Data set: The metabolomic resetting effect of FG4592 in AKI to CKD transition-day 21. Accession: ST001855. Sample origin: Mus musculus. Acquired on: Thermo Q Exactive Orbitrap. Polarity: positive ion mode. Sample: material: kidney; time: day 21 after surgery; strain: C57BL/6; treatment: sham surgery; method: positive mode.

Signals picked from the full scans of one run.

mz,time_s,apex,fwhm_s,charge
110.5,366,1.9e5,23,-
138.1,367,4.5e5,12,-
341.0,367,4.5e5,6,-
133.1,367,2.9e5,17,-
223.1,367,2.0e5,8,-
158.1,369,5.2e5,15,-
260.1,369,4.4e5,9,-
203.1,369,4.4e5,6,-
393.2,369,4.2e5,5,-
178.1,369,2.4e5,9,-
172.1,369,2.0e5,8,-
190.1,371,1.1e6,8,-
107.1,371,4.6e5,8,-
178.1,371,4.1e5,6,-
170.1,371,3.0e5,24,-
128.1,371,2.0e5,12,-
141.1,371,1.9e5,21,-
324.2,372,3.4e6,14,-
155.0,372,2.5e6,6,-
200.0,372,1.5e6,55,-
145.0,372,1.1e6,45,-
144.1,372,7.7e5,6,-
126.1,372,7.6e5,49,-
129.1,372,3.5e5,20,-
99.1,372,2.7e5,11,-
211.1,372,2.5e5,12,-
182.1,372,1.9e5,26,-
154.1,372,1.8e5,52,-
102.1,374,1.6e6,6,-
232.2,374,9.3e5,8,1
170.1,374,8.8e5,6,-
423.2,374,6.1e5,8,-
114.1,374,5.7e5,6,-
151.1,374,4.9e5,31,-
119.1,374,3.4e5,30,-
176.1,374,3.0e5,6,-
237.2,374,3.0e5,21,-
334.2,374,2.0e5,6,-
185.1,374,1.9e5,26,-
110.5,374,1.9e5,15,-
303.2,375,3.4e6,4,-
102.1,375,1.7e6,15,-
111.1,375,8.8e5,11,-
247.1,375,6.5e5,4,-
107.1,375,5.3e5,17,-
90.5,375,4.1e5,21,-
416.1,375,2.9e5,6,-
169.1,375,2.6e5,28,-
98.5,377,1.3e6,403,-
129.1,377,6.3e5,15,-
260.1,377,5.4e5,7,-
255.1,377,5.1e5,9,-
237.1,377,5.1e5,9,1
261.1,377,3.4e5,4,-
112.0,377,2.9e5,49,-
139.1,377,2.6e5,20,-
125.1,377,2.6e5,32,-
276.1,377,2.1e5,6,-
114.1,378,4.7e5,25,-
167.0,378,3.7e5,27,-
208.1,378,3.6e5,17,-
133.1,378,2.5e5,14,-
168.1,378,2.1e5,20,-
472.2,380,6.5e5,5,-
187.1,380,2.8e5,21,-
179.1,380,2.3e5,34,-
252.2,380,2.0e5,11,-
280.2,381,3.6e6,11,-
224.0,381,3.8e5,161,-
129.1,381,3.0e5,6,-
127.0,383,1.4e6,14,-
244.2,383,1.1e6,9,-
144.1,383,9.1e5,9,-
114.1,383,6.5e5,15,-
121.0,383,5.8e5,14,-
105.1,383,2.0e5,8,-
204.1,384,2.0e6,6,-
258.2,384,5.5e5,5,-
129.1,384,3.3e5,25,-
304.1,386,1.4e6,5,-
200.0,386,1.4e6,11,-
190.0,386,1.3e6,18,-
129.1,386,6.2e5,14,-
138.1,386,4.3e5,12,-
167.0,386,3.9e5,17,-
189.2,386,3.6e5,6,-
152.1,386,2.3e5,8,-
260.1,387,1.1e6,9,-
172.0,387,1.1e6,292,-
224.1,387,8.3e5,38,-
164.0,387,3.6e5,6,-
119.1,387,3.0e5,19,-
157.0,387,2.9e5,60,-
146.1,387,2.6e5,15,-
179.1,387,2.2e5,15,-
100.1,387,1.9e5,12,-
221.2,389,2.8e6,5,1
171.1,389,2.2e6,8,-
170.0,389,1.5e6,96,-
136.1,389,1.3e6,17,1
299.1,389,9.9e5,5,-
237.2,389,3.1e5,11,-
176.1,389,2.8e5,5,-
139.0,389,2.4e5,18,-
139.0,389,2.3e5,26,-
211.1,389,2.2e5,15,-
280.2,390,3.5e6,8,-
113.0,390,1.3e6,6,-
284.2,390,1.0e6,5,-
102.1,390,1.0e6,6,-
239.1,390,9.1e5,6,-
142.1,390,4.6e5,12,-
367.1,390,3.1e5,6,-
256.2,390,2.6e5,9,-
245.1,390,2.4e5,6,-
171.1,392,2.0e6,14,-
384.8,392,1.6e6,5,-
304.2,392,1.6e6,5,1
104.1,392,1.1e6,37,-
385.3,392,8.3e5,5,-
119.1,392,3.3e5,12,-
128.1,392,2.6e5,14,-
169.1,392,2.2e5,6,-
100.1,392,2.1e5,11,-
171.1,394,2.0e6,6,-
229.2,394,1.8e6,9,1
128.1,394,1.1e6,44,-
183.0,394,9.9e5,6,-
114.1,394,4.6e5,18,-
117.1,394,2.3e5,29,-
269.1,394,2.2e5,11,-
349.7,394,2.0e5,9,-
304.1,395,2.9e6,6,1
83.1,395,2.9e6,67,-
102.1,395,1.8e6,9,1
102.1,395,1.2e6,35,1
111.1,395,9.2e5,14,-
102.0,395,6.8e5,9,-
173.0,395,3.7e5,52,-
324.2,397,3.2e6,28,1
261.1,397,2.8e6,6,-
407.2,397,6.1e5,5,-
318.2,397,5.7e5,6,-
199.2,397,4.0e5,9,-
247.1,397,3.9e5,8,-
158.1,397,3.9e5,23,-
129.1,397,3.1e5,12,-
187.1,397,3.1e5,12,-
133.1,397,2.3e5,18,-
259.2,398,6.2e5,5,-
585.4,398,2.7e5,7,-
185.1,398,2.1e5,31,-
139.1,398,2.1e5,11,-
141.1,398,2.0e5,18,-
293.2,398,1.9e5,15,-
206.0,400,1.2e6,6,-
374.0,400,1.2e6,6,-
146.1,400,1.1e6,6,-
183.0,400,8.3e5,10,-
129.1,400,6.1e5,30,-
223.1,400,5.3e5,65,-
144.1,400,4.9e5,6,-
498.3,400,3.2e5,4,-
268.1,400,2.1e5,52,-
137.0,401,2.5e6,6,-
155.0,401,2.4e6,6,1
171.1,401,2.3e6,7,-
170.1,401,1.4e6,6,-
123.1,401,1.3e6,38,-
199.2,401,1.1e6,15,-
114.1,401,9.0e5,15,1
117.1,401,4.0e5,6,-
187.1,401,3.1e5,15,-
163.0,401,2.6e5,169,-
168.1,401,2.3e5,19,-
118.1,403,3.4e6,4,1
144.1,403,3.3e6,4,1
102.1,403,1.9e6,8,-
209.1,403,1.7e6,7,1
130.1,403,1.6e6,6,-
337.1,403,1.4e6,6,-
160.1,403,1.4e6,6,1
231.1,403,1.3e6,7,-
170.1,403,1.1e6,8,-
227.1,403,8.8e5,6,-
129.1,403,7.9e5,13,-
206.1,403,7.3e5,8,-
147.1,403,6.7e5,10,-
221.1,403,5.3e5,16,-
151.1,403,5.1e5,6,-
167.0,403,4.4e5,12,-
237.2,403,3.6e5,12,-
143.1,403,3.4e5,4,-
195.1,403,2.7e5,7,-
115.1,403,2.4e5,16,-
420.0,403,2.3e5,7,-
164.1,403,1.8e5,7,-
119.1,404,3.2e6,4,-
241.1,404,2.2e6,4,-
385.3,404,2.2e6,5,-
141.0,404,1.7e6,7,-
224.1,404,1.1e6,12,1
137.0,404,9.6e5,5,-
144.1,404,9.5e5,22,-
786.2,404,9.4e5,10,1
84.1,404,7.5e5,7,-
243.1,404,7.4e5,4,-
102.1,404,7.3e5,10,-
117.1,404,6.2e5,5,-
107.1,404,5.7e5,8,1
206.1,404,4.7e5,8,-
91.1,404,3.5e5,5,-
137.1,404,2.1e5,7,-
171.1,405,1.9e6,5,-
170.0,405,1.3e6,8,-
478.2,405,1.2e6,4,-
126.1,405,8.9e5,10,-
153.0,405,5.9e5,387,-
196.1,405,5.0e5,8,-
167.0,405,3.4e5,10,-
167.1,405,3.2e5,16,-
140.1,405,3.1e5,13,-
98.1,405,3.0e5,56,-
100.1,405,2.9e5,8,-
133.1,405,2.8e5,8,-
169.1,405,2.7e5,15,-
110.5,405,2.7e5,28,-
128.1,405,2.5e5,41,-
289.2,405,2.1e5,12,-
125.1,405,2.1e5,6,-
115.1,405,2.0e5,83,-
101.1,407,1.8e6,6,-
127.0,407,1.3e6,62,-
113.0,407,1.2e6,7,-
348.1,407,7.0e5,15,-
439.1,407,6.6e5,15,1
151.1,407,4.9e5,10,-
223.1,407,4.6e5,8,-
90.5,407,4.0e5,31,-
152.1,407,2.8e5,61,-
217.2,407,2.3e5,13,-
117.1,407,2.0e5,11,-
171.1,408,2.2e6,4,-
188.1,408,1.4e6,5,-
224.1,408,7.8e5,12,1
129.1,408,6.1e5,7,-
151.1,408,3.4e5,7,-
142.1,408,2.3e5,24,-
153.1,408,1.9e5,21,-
114.1,410,1.9e6,9,1
144.1,410,1.3e6,8,-
242.2,410,6.4e5,9,-
114.1,410,5.1e5,24,-
250.1,410,2.8e5,8,-
125.1,410,2.3e5,24,-
137.1,410,2.3e5,11,-
141.1,410,2.2e5,12,-
83.1,411,3.2e6,16,-
293.2,411,3.0e6,6,-
171.1,411,2.3e6,14,-
585.4,411,1.8e6,5,1
127.0,411,1.3e6,151,-
102.1,411,1.3e6,32,1
188.1,411,6.5e5,9,-
223.1,411,4.6e5,14,-
112.0,411,2.6e5,26,-
139.0,411,2.3e5,9,-
185.1,411,2.3e5,27,-
200.0,413,1.6e6,58,-
264.2,413,1.4e6,5,-
111.1,413,1.1e6,24,-
144.1,413,9.7e5,11,-
300.2,413,9.4e5,5,-
283.2,413,7.8e5,5,-
328.2,413,7.2e5,5,-
138.1,413,5.1e5,27,-
527.4,413,4.2e5,5,-
205.1,413,4.2e5,8,-
197.1,413,3.7e5,6,-
156.1,413,2.2e5,35,-
102.1,414,1.1e6,8,1
146.1,414,8.2e5,9,-
144.1,414,5.9e5,11,-
151.1,414,5.0e5,18,-
117.1,414,2.2e5,12,-
316.2,416,3.3e6,5,1
145.0,416,1.0e6,297,-
138.1,416,3.6e5,9,-
574.5,416,2.8e5,8,-
99.0,416,2.5e5,244,-
110.5,416,2.5e5,20,-
211.1,416,2.3e5,18,-
194.1,417,8.3e5,24,-
225.1,417,5.0e5,5,-
128.1,417,3.7e5,8,-
202.1,417,3.5e5,6,-
132.1,417,3.2e5,8,-
187.1,417,2.9e5,6,-
99.1,417,2.8e5,12,-
217.2,417,2.4e5,9,-
182.1,417,2.1e5,25,-
167.1,417,2.0e5,46,-
158.1,419,2.0e6,8,1
199.2,419,1.2e6,55,-
151.1,419,4.2e5,6,-
286.1,419,2.3e5,14,-
158.1,420,2.0e6,6,1
167.0,420,4.2e5,23,-
100.1,420,2.6e5,42,-
169.1,420,2.6e5,8,-
100.1,420,1.8e5,15,-
144.1,422,8.8e5,6,-
133.1,422,2.7e5,12,-
155.1,422,2.5e5,24,-
190.0,424,3.4e6,15,1
171.1,424,2.1e6,6,1
290.2,424,1.0e6,6,-
263.7,424,8.0e5,11,-
129.1,424,7.5e5,15,-
290.5,424,6.7e5,6,-
223.1,424,4.8e5,10,-
268.2,424,4.1e5,6,-
187.1,424,3.3e5,6,-
155.2,424,3.1e5,9,-
144.1,425,1.1e6,14,-
263.9,425,6.2e5,11,-
107.1,425,5.5e5,20,-
526.4,425,4.4e5,11,-
222.1,425,4.2e5,12,-
351.2,425,4.0e5,9,1
281.2,425,3.8e5,97,1
138.0,425,3.7e5,18,-
129.1,425,3.4e5,9,-
526.9,425,3.0e5,11,-
117.1,425,2.2e5,12,-
351.6,425,2.1e5,11,-
137.0,426,3.0e6,53,1
102.1,426,2.1e6,15,1
123.1,426,1.4e6,21,-
128.1,426,1.1e6,9,-
224.1,426,7.5e5,11,1
154.1,426,5.4e5,6,-
172.1,426,4.9e5,9,-
181.1,426,3.8e5,9,-
128.1,426,3.2e5,9,-
237.2,426,3.1e5,20,-
228.2,426,2.0e5,9,-
295.1,428,3.5e6,4,-
457.1,428,1.3e6,6,-
166.1,428,9.9e5,30,-
111.1,428,9.3e5,12,-
172.1,428,8.4e5,6,1
251.1,428,8.0e5,7,-
143.0,428,6.9e5,372,-
253.2,428,5.1e5,6,-
298.2,428,4.7e5,6,1
187.1,428,3.0e5,6,-
200.2,428,2.8e5,15,-
149.1,428,1.8e5,38,-
171.1,429,2.3e6,8,1
102.1,429,1.2e6,6,-
144.1,429,9.4e5,6,-
180.1,429,4.6e5,6,-
155.2,429,3.8e5,9,-
114.1,431,5.5e5,17,-
139.0,431,3.0e5,20,-
187.1,431,3.0e5,11,-
100.1,431,2.4e5,18,-
222.1,431,2.4e5,37,-
197.1,431,2.4e5,15,-
211.1,431,2.1e5,18,-
182.1,431,1.9e5,11,-
160.1,432,2.9e6,5,-
344.2,432,2.3e6,5,-
254.1,432,8.6e5,8,-
344.2,432,6.4e5,5,-
263.1,432,2.0e5,12,-
160.1,434,1.4e6,5,-
166.1,434,9.4e5,26,-
136.1,434,8.4e5,14,-
268.1,434,7.1e5,5,-
275.1,434,5.3e5,8,-
141.1,434,2.4e5,8,-
155.0,436,2.6e6,6,-
140.1,436,5.8e5,6,-
139.0,436,3.2e5,34,-
171.1,436,3.0e5,9,-
169.1,436,2.7e5,31,-
131.1,436,2.1e5,9,-
300.2,437,1.9e6,6,-
246.2,437,1.2e6,5,1
113.0,437,1.2e6,6,-
128.1,437,8.9e5,6,-
185.1,437,2.6e5,16,-
155.1,437,2.5e5,20,-
99.5,437,2.3e5,46,-
171.1,439,2.4e6,19,-
205.1,439,2.2e6,8,1
102.1,439,1.1e6,14,1
222.1,439,7.1e5,5,-
